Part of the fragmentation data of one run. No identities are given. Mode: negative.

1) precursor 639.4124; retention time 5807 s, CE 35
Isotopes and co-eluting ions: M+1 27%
{"data": {"639.4207": 65, "621.1953": 100, "617.3881": 46, "610.0207": 24, "595.7874": 45, "595.1771": 50, "593.2370": 53, "565.9945": 42, "563.4284": 38, "554.8515": 21, "531.0968": 67, "523.2394": 28, "513.5698": 23, "441.2050": 69, "440.3208": 37, "413.7015": 33, "389.2656": 85, "381.4409": 32, "379.0776": 35, "351.4103": 24, "315.2532": 49, "231.0189": 53}}

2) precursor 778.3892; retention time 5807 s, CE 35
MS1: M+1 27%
{"data": {"770.5115": 11, "760.4922": 94, "742.4395": 49, "734.3173": 57, "706.4933": 14, "703.4528": 16, "691.3768": 11, "690.3188": 14, "660.3258": 12, "652.5590": 16, "634.9033": 17, "590.6823": 17, "583.3210": 14, "550.4338": 100, "533.4655": 25, "532.2815": 11, "506.6080": 11, "462.4443": 13, "455.4421": 10, "446.2104": 10, "424.4041": 17, "362.3637": 14}}

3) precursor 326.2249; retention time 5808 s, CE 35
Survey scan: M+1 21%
{"data": {"308.3426": 3, "307.3470": 4, "258.2124": 5, "257.2512": 31, "242.2508": 27, "239.2377": 4, "202.0466": 2, "189.1426": 21, "187.9849": 3, "183.0205": 4, "176.1427": 3, "175.1131": 14, "174.1010": 24, "171.1161": 3, "146.9937": 3, "136.1274": 2, "134.9418": 100, "131.0435": 2, "107.0235": 3}}

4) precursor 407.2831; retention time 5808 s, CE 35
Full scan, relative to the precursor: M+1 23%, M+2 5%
{"data": {"389.3582": 100, "343.3770": 5}}

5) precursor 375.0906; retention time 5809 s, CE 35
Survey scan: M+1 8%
{"data": {"357.3565": 82, "355.2961": 7, "347.2610": 7, "339.1299": 18, "331.3171": 100, "328.9855": 38, "327.0366": 13, "317.1608": 40, "313.3809": 10, "303.2366": 28, "291.0896": 6, "287.3230": 42, "263.2805": 7, "261.3116": 11, "247.2393": 14, "205.2270": 6, "193.1258": 5, "189.1703": 11, "178.0552": 6, "166.8183": 8, "154.9670": 5, "114.8405": 5}}

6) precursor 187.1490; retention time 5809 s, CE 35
{"data": {"171.2121": 5, "169.0869": 37, "159.0392": 3, "142.9314": 100, "141.1077": 14, "131.0421": 6, "128.0950": 2, "127.0231": 5, "117.0179": 16, "115.0624": 19, "110.8924": 2, "101.9353": 6, "101.0185": 12, "93.0062": 3, "82.9155": 2, "58.9451": 10}}

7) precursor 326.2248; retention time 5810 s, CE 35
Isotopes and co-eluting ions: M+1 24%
{"data": {"311.3242": 3, "308.2477": 2, "307.3100": 4, "283.2445": 2, "258.2194": 5, "257.1880": 27, "242.2107": 25, "189.0992": 20, "184.1227": 3, "176.1083": 2, "175.0781": 11, "174.1016": 23, "159.0140": 2, "135.0471": 100, "107.0487": 3}}

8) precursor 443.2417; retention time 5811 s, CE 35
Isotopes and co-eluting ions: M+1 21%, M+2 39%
{"data": {"425.3976": 66, "424.2600": 11, "415.4505": 15, "407.4382": 56, "397.3144": 22, "396.3479": 10, "388.3504": 20, "387.3382": 100, "385.2740": 5, "353.4267": 32, "335.2680": 16, "327.2244": 10, "313.3817": 7, "293.0868": 23, "291.3006": 6, "283.1664": 6, "277.2294": 8, "271.1877": 12, "260.2262": 8, "253.1716": 5, "222.1656": 9, "179.0724": 12}}

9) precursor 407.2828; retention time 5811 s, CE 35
{"data": {"389.3572": 100, "343.4410": 4}}

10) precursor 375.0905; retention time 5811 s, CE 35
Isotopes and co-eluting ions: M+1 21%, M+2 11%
{"data": {"358.2448": 2, "357.2959": 8, "356.2899": 13, "343.2142": 10, "339.0783": 2, "331.3276": 6, "330.3290": 2, "329.1629": 4, "317.0557": 6, "293.2183": 5, "287.2877": 4, "221.0135": 2, "116.8370": 100}}

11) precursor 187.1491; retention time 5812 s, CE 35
{"data": {"171.1167": 8, "169.0510": 28, "157.1421": 3, "142.9782": 100, "140.8440": 14, "133.0416": 6, "131.1368": 3, "125.0174": 26, "117.1118": 5, "115.0514": 25, "101.9190": 6, "100.9378": 38, "93.1042": 3}}

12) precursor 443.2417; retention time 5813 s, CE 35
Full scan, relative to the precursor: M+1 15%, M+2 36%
{"data": {"439.4049": 19, "425.2925": 76, "424.3237": 34, "407.3573": 66, "401.0558": 11, "399.3643": 100, "398.3924": 20, "397.3396": 41, "389.4750": 66, "388.4153": 15, "381.3619": 44, "353.3132": 74, "335.3646": 53, "327.3729": 9, "316.3574": 10, "315.1859": 30, "309.2083": 10, "293.1330": 27, "269.0542": 12, "259.1949": 22, "215.1532": 16, "179.1289": 11}}

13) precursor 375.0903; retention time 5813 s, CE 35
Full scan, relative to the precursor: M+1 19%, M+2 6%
{"data": {"366.0110": 9, "357.3376": 100, "356.2762": 39, "355.0446": 9, "354.4362": 7, "343.3801": 25, "339.3959": 23, "331.2770": 82, "330.1180": 17, "329.0616": 14, "317.2771": 32, "309.1831": 26, "307.6648": 10, "302.8550": 21, "287.3469": 8, "273.1629": 7, "261.2534": 12, "260.0982": 8, "222.2333": 7, "206.0365": 8, "197.2196": 9, "110.9431": 12}}

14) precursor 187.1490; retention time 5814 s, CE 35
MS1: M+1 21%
{"data": {"183.2257": 7, "170.8773": 12, "169.1680": 26, "142.9767": 100, "140.9870": 6, "123.0089": 5, "116.9253": 33, "114.9426": 21, "103.0908": 5, "102.0921": 2, "101.1191": 21, "99.1219": 3, "79.0975": 11, "75.0009": 7}}

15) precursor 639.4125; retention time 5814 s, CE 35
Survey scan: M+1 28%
{"data": {"621.8868": 48, "621.2015": 89, "603.1716": 39, "596.0276": 57, "595.1846": 69, "593.2442": 100, "577.5721": 42, "576.4814": 26, "571.2264": 34, "555.4523": 26, "551.4844": 27, "531.1097": 50, "487.2809": 31, "470.3857": 44, "387.1364": 41, "373.3542": 31, "351.4357": 25, "319.1691": 40, "291.1235": 27, "263.2748": 74, "238.9204": 28, "230.9988": 25}}

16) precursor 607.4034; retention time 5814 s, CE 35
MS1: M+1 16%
{"data": {"605.7647": 15, "589.4452": 100, "588.5491": 23, "575.4503": 18, "571.2996": 44, "564.4810": 18, "563.7172": 40, "551.5338": 17, "545.0146": 46, "523.5255": 14, "510.2927": 16, "491.7372": 11, "474.5242": 19, "433.1176": 12, "397.8120": 10, "381.4675": 11, "370.9366": 10, "369.2603": 12, "355.3223": 10, "271.1493": 15, "270.1110": 28, "269.0058": 21}}

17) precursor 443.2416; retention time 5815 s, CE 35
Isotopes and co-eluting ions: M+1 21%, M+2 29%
{"data": {"425.1142": 100, "407.4529": 14, "399.4310": 58, "397.1795": 18, "389.3722": 9, "387.3730": 52, "375.1402": 4, "363.1444": 4, "359.2227": 5, "353.2622": 15, "345.2076": 4, "337.3704": 9, "335.0409": 10, "329.3178": 4, "324.2644": 4, "315.2222": 7, "307.2328": 11, "293.2550": 11, "286.3566": 5, "259.1352": 5, "249.0255": 10, "233.1158": 8}}

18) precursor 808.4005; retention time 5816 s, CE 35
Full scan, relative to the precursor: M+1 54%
{"data": {"790.5559": 9, "789.9009": 10, "776.3298": 3, "772.4197": 2, "764.5419": 100, "763.9184": 13, "762.6741": 6, "761.6840": 7, "746.3569": 3, "728.5240": 65, "710.3680": 6, "692.4912": 7, "684.7487": 4, "666.6072": 5, "653.9547": 3, "578.6126": 3}}

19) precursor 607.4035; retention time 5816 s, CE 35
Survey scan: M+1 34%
{"data": {"603.6818": 8, "593.2569": 19, "589.9767": 13, "589.1785": 100, "575.4913": 59, "571.4622": 10, "566.3115": 11, "565.0423": 31, "562.5020": 11, "561.4497": 35, "560.4719": 14, "548.4545": 7, "547.4352": 19, "546.2745": 26, "461.3463": 11, "447.8555": 29, "432.7635": 10, "347.3463": 10, "329.7965": 7, "273.1028": 10, "265.9013": 12, "245.1661": 8}}

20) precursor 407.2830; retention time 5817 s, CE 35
{"data": {"389.3509": 100, "343.3715": 4}}

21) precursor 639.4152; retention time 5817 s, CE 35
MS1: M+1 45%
{"data": {"621.0590": 90, "607.3451": 38, "603.5413": 51, "602.5948": 32, "595.7032": 44, "593.2050": 100, "591.3395": 18, "558.2372": 36, "554.8729": 18, "549.5730": 33, "547.4780": 19, "531.1579": 25, "522.8995": 40, "511.1629": 26, "509.4810": 59, "453.3870": 87, "428.1974": 40, "404.9929": 70, "366.9552": 21, "333.1197": 28, "327.1744": 25, "231.1275": 19}}

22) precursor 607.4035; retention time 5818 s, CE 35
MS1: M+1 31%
{"data": {"589.8826": 37, "589.0846": 21, "580.8986": 18, "578.6661": 56, "575.4274": 90, "571.3657": 23, "563.4009": 100, "547.4985": 76, "538.4930": 23, "534.9828": 35, "533.3270": 36, "492.2595": 18, "475.6624": 14, "461.0991": 30, "448.2567": 27, "443.2120": 17, "431.3332": 13, "371.3644": 22, "325.0024": 36, "305.2684": 22, "269.3179": 32, "248.9179": 21}}

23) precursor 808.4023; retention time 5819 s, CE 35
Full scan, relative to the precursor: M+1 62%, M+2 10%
{"data": {"790.5074": 14, "789.1403": 3, "772.2261": 2, "764.4177": 100, "763.7728": 8, "762.4781": 4, "761.5986": 5, "728.5314": 54, "710.3785": 7, "666.5129": 3, "653.4323": 3, "645.2620": 2, "500.5151": 2, "478.4924": 3}}

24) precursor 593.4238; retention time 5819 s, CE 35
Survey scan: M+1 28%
{"data": {"577.1378": 100, "575.5363": 51, "571.4936": 37, "565.4256": 17, "557.5074": 17, "556.1479": 45, "551.4142": 12, "549.3046": 49, "546.7283": 24, "539.7796": 33, "503.5641": 13, "497.2776": 19, "493.6902": 16, "477.3427": 18, "447.2221": 21, "402.8075": 18, "374.1024": 16, "341.3309": 15, "300.0724": 20, "299.1122": 68, "262.9784": 24, "262.0467": 19}}

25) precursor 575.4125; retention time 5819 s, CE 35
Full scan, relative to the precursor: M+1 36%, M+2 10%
{"data": {"558.2789": 8, "557.5639": 17, "556.4059": 11, "533.3135": 8, "531.9830": 6, "531.1649": 57, "529.3384": 10, "523.4995": 4, "521.4792": 40, "519.4337": 100, "517.3937": 11, "507.4023": 5, "501.1057": 20, "487.5070": 5, "479.2722": 11, "477.1248": 4, "456.5507": 9, "446.7520": 5, "332.7597": 5, "315.3473": 10, "259.0143": 6, "245.2493": 6}}

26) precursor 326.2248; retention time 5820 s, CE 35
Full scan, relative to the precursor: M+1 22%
{"data": {"312.3078": 5, "309.2592": 92, "285.3184": 7, "283.2320": 43, "269.0198": 7, "265.1384": 12, "258.1973": 45, "257.1851": 23, "243.1679": 26, "240.0596": 4, "204.1317": 7, "199.0579": 4, "190.1917": 10, "189.1409": 20, "185.0803": 6, "176.9867": 5, "176.1426": 10, "175.1313": 32, "146.9353": 5, "136.0210": 50, "135.0180": 100, "107.0918": 5}}

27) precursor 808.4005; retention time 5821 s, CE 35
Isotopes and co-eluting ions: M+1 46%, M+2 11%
{"data": {"790.4724": 5, "789.5417": 11, "764.3781": 100, "762.4567": 5, "761.4729": 5, "754.5782": 3, "728.4927": 41, "710.5106": 7, "666.6282": 4, "653.5069": 2, "538.3533": 2, "531.2360": 2, "500.6642": 3}}

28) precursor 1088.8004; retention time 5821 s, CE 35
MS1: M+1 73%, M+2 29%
{"data": {"1074.9670": 3, "1071.4548": 41, "1059.5364": 8, "1051.8782": 9, "1043.8765": 100, "1042.8889": 29, "1002.1182": 9, "981.2596": 10, "904.7311": 3, "863.8894": 22, "837.9172": 16, "789.8417": 9, "788.8141": 4, "777.4530": 10, "759.6043": 29, "758.7501": 8, "751.4431": 5, "740.4142": 6, "712.6158": 47, "614.0803": 6, "517.3318": 7, "460.2440": 6}}

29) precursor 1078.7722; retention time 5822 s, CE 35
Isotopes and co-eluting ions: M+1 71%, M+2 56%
{"data": {"1074.3364": 5, "1073.2053": 3, "1062.5106": 11, "1060.2146": 4, "1052.3597": 5, "1026.9141": 5, "992.6482": 5, "930.6542": 8, "928.4236": 6, "907.5419": 5, "906.4901": 3, "750.5781": 100, "749.5888": 33, "748.8079": 15, "517.6254": 3, "479.0366": 2}}

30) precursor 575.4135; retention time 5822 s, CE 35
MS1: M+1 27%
{"data": {"557.4295": 33, "556.6223": 7, "547.1931": 4, "532.6295": 4, "531.2914": 55, "529.1935": 11, "521.5345": 69, "520.3953": 6, "519.4694": 100, "507.5266": 13, "500.5569": 8, "479.3038": 8, "476.3631": 12, "470.3985": 4, "469.2222": 5, "459.2838": 7, "457.3365": 4, "446.5287": 9, "425.4318": 7, "417.4233": 6, "247.1846": 5, "211.1381": 11}}

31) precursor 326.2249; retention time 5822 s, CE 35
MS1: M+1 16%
{"data": {"308.6868": 20, "290.9693": 25, "283.1487": 48, "281.2110": 20, "258.1180": 46, "257.1473": 23, "243.2432": 25, "242.1279": 21, "228.8039": 11, "225.2875": 8, "216.2586": 6, "204.2500": 6, "190.1259": 25, "189.0663": 28, "186.1176": 10, "185.1302": 12, "176.1651": 6, "175.0461": 53, "174.0678": 24, "153.0583": 6, "135.8983": 67, "134.9506": 100}}

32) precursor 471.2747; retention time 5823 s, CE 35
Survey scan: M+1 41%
{"data": {"453.4026": 6, "452.4002": 2, "440.4255": 6, "439.3597": 100, "427.3020": 18, "426.5189": 6, "425.1122": 3, "371.3782": 24, "174.9809": 35, "160.0794": 8}}

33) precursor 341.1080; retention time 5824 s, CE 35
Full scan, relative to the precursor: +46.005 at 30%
{"data": {"325.3439": 14, "323.2740": 93, "322.2837": 74, "313.2108": 6, "299.3477": 9, "296.7642": 14, "295.1163": 7, "285.0984": 15, "279.3248": 22, "267.3124": 8, "254.1646": 7, "204.2082": 15, "199.0382": 27, "185.1660": 6, "183.8371": 8, "182.9355": 10, "179.0194": 100, "160.9128": 18, "143.0961": 23, "130.9850": 8, "118.9999": 12, "113.0386": 14}}

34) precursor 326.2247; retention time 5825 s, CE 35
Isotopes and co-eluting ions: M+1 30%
{"data": {"309.2515": 79, "299.2678": 16, "283.6916": 13, "281.1805": 5, "267.3041": 11, "258.9833": 4, "258.2536": 21, "257.1827": 8, "247.1297": 4, "243.2072": 8, "242.3049": 24, "199.2174": 6, "190.1099": 13, "189.0571": 9, "185.1173": 4, "175.9530": 9, "174.9128": 22, "174.0971": 33, "160.1116": 11, "136.0266": 38, "134.9388": 100, "106.9907": 4}}

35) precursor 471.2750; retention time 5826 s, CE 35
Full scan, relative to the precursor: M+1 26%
{"data": {"453.4406": 6, "440.3159": 3, "439.3498": 100, "427.3394": 13, "426.4001": 5, "371.3407": 20, "295.3210": 2, "174.9660": 35, "159.9914": 9}}

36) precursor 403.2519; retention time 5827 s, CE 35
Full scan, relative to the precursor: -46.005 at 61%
{"data": {"387.4318": 100, "385.3730": 59, "384.7075": 34, "381.8931": 11, "375.3838": 4, "373.2215": 4, "371.1401": 12, "366.9137": 6, "357.4186": 17, "356.6761": 11, "315.7073": 5, "303.2825": 6, "288.7836": 5, "265.2746": 7, "251.1932": 11, "233.1382": 4, "219.2178": 8, "207.1213": 4, "185.1901": 11, "150.9471": 8, "149.0073": 9, "128.9879": 5}}

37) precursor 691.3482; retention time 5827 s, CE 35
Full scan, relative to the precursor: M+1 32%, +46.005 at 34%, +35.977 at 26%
{"data": {"673.3622": 54, "661.4002": 20, "654.8057": 83, "647.4907": 37, "646.4906": 24, "645.2422": 100, "643.9873": 38, "629.4432": 94, "611.7492": 14, "601.5278": 51, "589.5118": 30, "581.7527": 14, "573.4100": 14, "545.5853": 17, "537.5772": 35, "515.2504": 15, "499.5279": 21, "476.5641": 33, "435.7034": 21, "423.0243": 15, "422.1413": 28, "390.1443": 16}}

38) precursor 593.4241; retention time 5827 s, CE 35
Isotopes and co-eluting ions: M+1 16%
{"data": {"577.6788": 17, "576.7020": 6, "575.5063": 74, "559.1544": 22, "557.4068": 10, "550.2026": 18, "549.4011": 69, "548.5856": 17, "547.1916": 36, "539.3600": 16, "527.1782": 6, "523.0859": 20, "509.5844": 14, "500.9344": 6, "477.2369": 18, "467.3717": 7, "355.0438": 11, "300.2596": 8, "299.1346": 100, "284.1357": 9, "260.0384": 17, "224.2093": 7}}

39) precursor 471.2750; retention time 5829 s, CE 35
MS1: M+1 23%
{"data": {"453.3167": 5, "440.3510": 4, "439.3749": 100, "427.3615": 12, "426.3711": 7, "371.3470": 21, "295.3695": 3, "193.0208": 3, "174.9599": 35, "160.0279": 8}}

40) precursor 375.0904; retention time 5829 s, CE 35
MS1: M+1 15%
{"data": {"359.4167": 4, "358.2702": 7, "357.3565": 24, "344.2790": 4, "343.1484": 17, "341.1791": 2, "330.1248": 3, "317.2056": 5, "221.8944": 3, "215.2512": 3, "155.8895": 4, "116.8610": 100}}

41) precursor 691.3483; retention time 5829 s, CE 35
{"data": {"673.2760": 99, "655.4697": 100, "654.4551": 28, "647.6679": 29, "645.5610": 27, "644.8011": 34, "619.4810": 29, "611.6910": 19, "609.0751": 46, "582.9549": 31, "555.7932": 44, "533.6221": 20, "519.4206": 36, "477.5319": 35, "471.3315": 19, "461.2975": 37, "449.4633": 21, "439.3806": 47, "415.3265": 28, "409.4863": 39, "378.8903": 43, "292.1772": 26}}

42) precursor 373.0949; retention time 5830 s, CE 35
{"data": {"357.4095": 10, "356.4012": 7, "354.7725": 40, "345.3618": 5, "342.9979": 3, "329.2647": 15, "315.1837": 3, "305.2368": 2, "289.3030": 2, "271.1512": 5, "227.2447": 4, "114.9009": 100}}

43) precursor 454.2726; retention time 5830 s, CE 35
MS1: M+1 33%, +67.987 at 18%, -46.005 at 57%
{"data": {"436.1617": 5, "408.4474": 100}}

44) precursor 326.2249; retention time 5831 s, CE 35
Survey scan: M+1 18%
{"data": {"311.2111": 2, "308.3720": 5, "298.3597": 4, "282.8896": 3, "258.0198": 9, "257.2009": 25, "242.1845": 29, "239.2496": 5, "215.1369": 2, "213.0625": 2, "204.1923": 3, "189.1730": 29, "188.0089": 3, "184.1206": 5, "183.0538": 7, "176.1401": 3, "175.0441": 18, "174.1314": 23, "171.1366": 2, "158.9472": 2, "135.0218": 100}}

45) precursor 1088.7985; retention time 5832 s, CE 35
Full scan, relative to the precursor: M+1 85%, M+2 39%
{"data": {"1072.6038": 10, "1071.3234": 13, "1043.6841": 100, "1042.6158": 18, "1014.7120": 6, "971.8325": 3, "951.2018": 4, "919.3750": 3, "882.5908": 7, "844.4038": 7, "836.3467": 8, "799.1378": 3, "789.5880": 14, "788.7879": 8, "759.5371": 12, "758.5287": 21, "741.4592": 9, "740.6052": 17, "713.0033": 9, "514.0357": 6, "492.3011": 5, "491.0919": 15}}

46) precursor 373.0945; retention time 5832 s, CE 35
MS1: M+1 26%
{"data": {"357.3378": 7, "356.4140": 2, "355.3634": 57, "341.2029": 3, "337.3856": 6, "329.2153": 18, "328.2919": 5, "327.2188": 5, "313.2331": 2, "301.2910": 3, "278.1578": 4, "200.8646": 2, "177.1105": 4, "175.8599": 2, "114.8784": 100}}

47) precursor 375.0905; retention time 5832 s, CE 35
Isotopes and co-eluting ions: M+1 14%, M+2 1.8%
{"data": {"358.3375": 9, "347.2456": 2, "343.3924": 11, "332.2837": 5, "295.0996": 2, "116.8651": 100}}

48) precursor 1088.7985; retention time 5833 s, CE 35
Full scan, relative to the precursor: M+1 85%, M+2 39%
{"data": {"1072.5062": 27, "1063.7089": 11, "1059.3577": 18, "1046.8190": 9, "1044.8505": 100, "1043.7859": 49, "1042.7559": 9, "982.0552": 4, "959.4753": 9, "866.7224": 13, "837.1262": 8, "805.6976": 8, "798.5814": 22, "790.6384": 27, "760.5504": 18, "759.2551": 14, "752.4568": 3, "714.3936": 5, "705.3729": 35, "697.1328": 8, "624.6327": 7, "488.7924": 4}}

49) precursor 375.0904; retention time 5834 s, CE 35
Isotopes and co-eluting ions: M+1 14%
{"data": {"357.2545": 3, "221.0234": 2, "116.8973": 100}}

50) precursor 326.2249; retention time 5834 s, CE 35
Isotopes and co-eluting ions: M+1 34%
{"data": {"309.3052": 3, "298.2729": 5, "282.2850": 7, "258.2183": 9, "257.1626": 41, "256.0544": 3, "242.1886": 28, "240.0466": 2, "215.2509": 3, "213.1928": 5, "199.8903": 4, "189.1303": 16, "185.0221": 5, "184.0277": 13, "183.1328": 4, "175.1904": 19, "173.9991": 32, "171.1416": 3, "160.1399": 5, "135.0551": 100, "131.0021": 2}}

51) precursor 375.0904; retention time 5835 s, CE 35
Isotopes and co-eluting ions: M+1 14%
{"data": {"359.0198": 51, "358.1010": 24, "357.3398": 57, "347.4054": 21, "343.3754": 100, "334.2519": 12, "333.3031": 14, "330.1090": 12, "317.3769": 32, "314.0401": 9, "304.0408": 12, "303.2119": 12, "297.3515": 12, "273.3137": 28, "252.1393": 14, "246.9688": 18, "237.2106": 12, "156.1676": 18, "155.0621": 15, "151.0139": 21, "139.9875": 13, "114.9338": 18}}

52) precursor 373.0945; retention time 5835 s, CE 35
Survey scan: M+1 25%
{"data": {"357.2599": 13, "356.1289": 10, "355.2856": 55, "354.2154": 5, "345.2851": 5, "329.1105": 10, "328.3643": 2, "327.1203": 10, "316.2639": 2, "313.0048": 4, "290.1047": 2, "285.2446": 3, "254.0946": 3, "230.9914": 2, "121.0254": 3, "114.8723": 100}}

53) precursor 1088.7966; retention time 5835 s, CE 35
{"data": {"1071.1831": 10, "1044.3462": 3, "1043.6719": 100, "1042.6812": 33, "1035.0936": 7, "972.8373": 13, "846.6047": 3, "836.7585": 4, "790.3988": 4, "777.3086": 4, "776.3983": 7, "759.7291": 14, "758.8743": 15, "741.6893": 20, "740.6249": 4, "713.7485": 7, "712.7178": 5, "616.5078": 7, "604.3610": 7, "591.5364": 3, "491.0229": 3, "409.1882": 4}}

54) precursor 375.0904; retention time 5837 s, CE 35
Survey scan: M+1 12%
{"data": {"357.1118": 4, "356.3354": 2, "138.8997": 3, "116.8863": 100}}

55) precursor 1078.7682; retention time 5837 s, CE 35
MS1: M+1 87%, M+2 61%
{"data": {"1062.3865": 10, "1039.6250": 3, "1036.5967": 3, "1033.9907": 6, "972.2816": 2, "932.0995": 5, "802.6836": 3, "772.1500": 6, "751.1917": 3, "750.5233": 100, "749.5668": 59, "748.6236": 24}}

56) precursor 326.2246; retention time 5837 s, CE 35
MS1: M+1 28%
{"data": {"311.3197": 2, "308.2226": 15, "298.1783": 6, "282.1047": 7, "281.2293": 4, "280.1170": 2, "257.1251": 14, "256.1607": 4, "244.1674": 2, "242.1977": 31, "198.0798": 4, "196.9907": 8, "189.1214": 17, "184.0174": 10, "182.8411": 13, "175.0011": 13, "174.1878": 23, "172.9742": 2, "172.0945": 2, "136.0436": 3, "134.9752": 100, "107.0246": 2}}

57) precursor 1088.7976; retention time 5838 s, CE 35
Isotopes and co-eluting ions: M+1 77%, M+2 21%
{"data": {"1073.1503": 6, "1068.9366": 7, "1045.7122": 13, "1044.7830": 100, "1033.0244": 29, "1014.1456": 16, "838.7408": 15, "807.6083": 31, "790.8446": 18, "760.4430": 8, "759.3876": 28, "747.5781": 7, "746.4149": 31, "741.6968": 6, "716.5842": 12, "714.6365": 64, "712.5179": 30, "589.9166": 23}}

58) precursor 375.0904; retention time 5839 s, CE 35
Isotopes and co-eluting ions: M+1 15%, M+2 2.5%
{"data": {"357.2653": 76, "356.3234": 93, "343.3523": 82, "331.3157": 100, "315.1741": 11, "310.8770": 11, "309.2513": 32, "306.2502": 12, "302.3541": 19, "301.2135": 13, "293.1374": 37, "291.0703": 26, "288.1758": 13, "279.2585": 11, "221.0226": 73, "205.1086": 20, "167.8715": 11, "155.1671": 53, "153.1958": 24, "138.9666": 75, "126.9107": 13, "114.9578": 70}}

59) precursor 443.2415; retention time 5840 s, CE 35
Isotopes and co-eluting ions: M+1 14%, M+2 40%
{"data": {"426.3158": 11, "425.2613": 57, "424.5061": 58, "399.3642": 61, "397.0918": 31, "388.2634": 9, "387.3569": 100, "371.4102": 36, "369.0738": 33, "355.2990": 21, "353.2901": 39, "337.3412": 23, "335.2900": 18, "303.3336": 8, "301.2125": 8, "293.1118": 12, "268.9895": 14, "251.1637": 8, "242.9181": 13, "206.9219": 11, "193.1764": 7, "155.1058": 9}}

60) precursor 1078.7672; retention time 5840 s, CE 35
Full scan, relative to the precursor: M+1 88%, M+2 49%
{"data": {"1072.9014": 8, "1065.3938": 4, "1036.3539": 6, "1000.5776": 5, "972.3840": 15, "929.4984": 6, "909.6036": 8, "903.6720": 5, "771.5120": 13, "768.9677": 16, "764.6902": 9, "750.7124": 100, "749.7720": 73, "748.6664": 43, "735.4484": 5, "713.2693": 9, "678.0050": 4, "673.4813": 8, "659.6334": 8, "622.3364": 4, "609.3801": 9, "553.3818": 5}}

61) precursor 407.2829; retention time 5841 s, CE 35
{"data": {"389.3576": 100, "343.3445": 3}}

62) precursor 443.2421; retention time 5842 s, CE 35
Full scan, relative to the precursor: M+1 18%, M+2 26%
{"data": {"427.3281": 8, "425.3516": 40, "415.4874": 18, "407.2544": 44, "400.3352": 15, "399.2374": 44, "397.1245": 9, "389.3369": 19, "387.4228": 100, "372.3816": 15, "371.4051": 16, "369.4507": 21, "355.2887": 10, "353.4025": 33, "342.3166": 10, "335.3505": 12, "327.3353": 10, "292.9828": 10, "284.9850": 9, "277.2509": 9, "242.9048": 35, "185.0460": 9}}

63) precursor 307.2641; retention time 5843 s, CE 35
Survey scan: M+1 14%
{"data": {"289.3232": 100, "263.3224": 45, "243.2777": 3, "237.0255": 3}}

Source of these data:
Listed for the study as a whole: Petroselinum crispum, blank sample
Mass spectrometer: LTQ-FT (Thermo Fisher Scientific)
Sample: treatment: cultivation shelf grown, 34S labeled; cultivar: Paramount; organism: Petroselinum crispum
Data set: LC-MS analysis of parsley
